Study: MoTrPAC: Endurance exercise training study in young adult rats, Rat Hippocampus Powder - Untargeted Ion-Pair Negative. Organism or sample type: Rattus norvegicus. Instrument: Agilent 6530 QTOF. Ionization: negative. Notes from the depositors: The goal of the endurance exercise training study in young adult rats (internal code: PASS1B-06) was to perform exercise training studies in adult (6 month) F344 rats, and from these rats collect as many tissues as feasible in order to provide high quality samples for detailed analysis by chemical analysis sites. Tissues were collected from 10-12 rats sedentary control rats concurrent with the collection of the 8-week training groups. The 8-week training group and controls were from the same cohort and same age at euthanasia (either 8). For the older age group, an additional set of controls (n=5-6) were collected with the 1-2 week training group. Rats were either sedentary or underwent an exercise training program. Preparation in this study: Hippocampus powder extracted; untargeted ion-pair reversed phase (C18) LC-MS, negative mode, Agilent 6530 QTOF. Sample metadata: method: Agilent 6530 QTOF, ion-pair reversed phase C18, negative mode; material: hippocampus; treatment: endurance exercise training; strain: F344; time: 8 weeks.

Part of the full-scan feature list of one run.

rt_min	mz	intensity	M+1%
16.08	508.340	1.5e3	-
16.08	898.509	1.3e3	-
16.08	945.573	1.2e3	-
16.08	558.324	1.0e3	-
16.09	586.531	1.9e3	-
16.09	437.145	1.8e3	-
16.09	506.326	1.8e3	-
16.09	837.311	1.7e3	-
16.09	811.677	1.7e3	70
16.09	586.222	1.6e3	-
16.09	592.170	9.5e2	-
16.09	948.550	9.4e2	-
16.11	504.218	3.3e3	-
16.11	585.528	2.8e3	-
16.11	501.243	2.7e3	-
16.11	700.437	1.5e3	-
16.11	589.195	1.5e3	-
16.11	510.167	1.3e3	-
16.13	866.301	1.3e3	-
16.13	545.282	1.3e3	-
16.13	1167.690	9.4e2	-
16.14	608.393	3.8e3	37
16.14	580.361	1.6e3	-
16.14	696.347	1.3e3	-
16.16	904.554	1.4e3	-
16.16	1036.255	1.2e3	-
16.18	537.488	3.4e3	33
16.18	584.379	1.6e3	-
16.18	992.513	1.4e3	-
16.18	781.321	1.2e3	-
16.18	1039.230	1.1e3	-
16.18	951.279	1.1e3	-
16.18	932.529	9.4e2	-
16.19	449.233	1.4e3	-
16.19	891.533	9.8e2	-
16.21	635.500	4.0e3	33
16.21	530.233	2.6e3	28
16.21	611.544	2.0e3	45
16.21	527.257	1.8e3	-
16.21	533.208	1.7e3	-
16.21	732.453	1.2e3	-
16.21	669.460	1.1e3	-
16.21	995.972	9.6e2	-
16.23	451.204	4.3e3	-
16.23	416.242	3.8e3	-
16.23	486.876	2.9e3	-
16.23	804.616	2.5e3	58
16.23	667.489	2.2e3	48
16.23	413.267	2.1e3	-
16.23	463.159	1.8e3	-
16.23	615.207	1.2e3	-
16.23	536.182	1.1e3	-
16.23	752.466	1.0e3	-
16.23	889.722	1.0e3	-
16.23	949.530	9.3e2	-
16.24	670.463	3.3e3	37
16.24	950.882	1.4e3	54
16.24	612.237	1.4e3	-
16.29	1122.995	1.8e3	-
16.31	634.270	3.7e3	31
16.31	719.248	2.4e3	-
16.31	974.178	2.1e3	37
16.31	546.317	2.0e3	-
16.31	1144.135	1.5e3	-
16.31	568.318	9.5e2	-
16.33	549.292	4.0e3	35
16.33	804.224	2.7e3	33
16.33	1059.157	2.1e3	35
16.33	889.201	1.7e3	-
16.33	931.527	1.6e3	-
16.34	823.613	1.7e3	-
16.34	933.540	1.3e3	-
16.34	854.518	1.1e3	-
16.34	884.523	1.0e3	-
16.36	887.578	1.0e3	-
16.38	492.321	1.8e3	34
16.38	569.355	1.1e3	-
16.41	444.316	1.7e3	-
16.41	868.064	1.6e3	-
16.41	1049.010	1.1e3	104
16.41	1070.515	9.3e2	-
16.43	954.253	1.1e3	-
16.44	826.486	1.2e3	-
16.44	824.602	1.1e3	-
16.44	443.248	1.1e3	-
16.46	889.522	2.1e3	-
16.46	467.288	1.3e3	-
16.48	913.583	1.6e3	57
16.48	495.301	1.1e3	-
16.48	882.515	9.7e2	-
16.54	1063.525	3.0e3	-
16.54	861.505	2.2e3	53
16.54	307.265	1.1e3	-
16.54	580.343	1.0e3	-
16.54	826.499	9.7e2	-
16.56	1083.024	3.3e3	104
16.56	269.249	1.5e3	-
16.56	1064.025	1.4e3	-
16.58	1115.501	2.6e3	152
16.58	1157.986	1.7e3	100
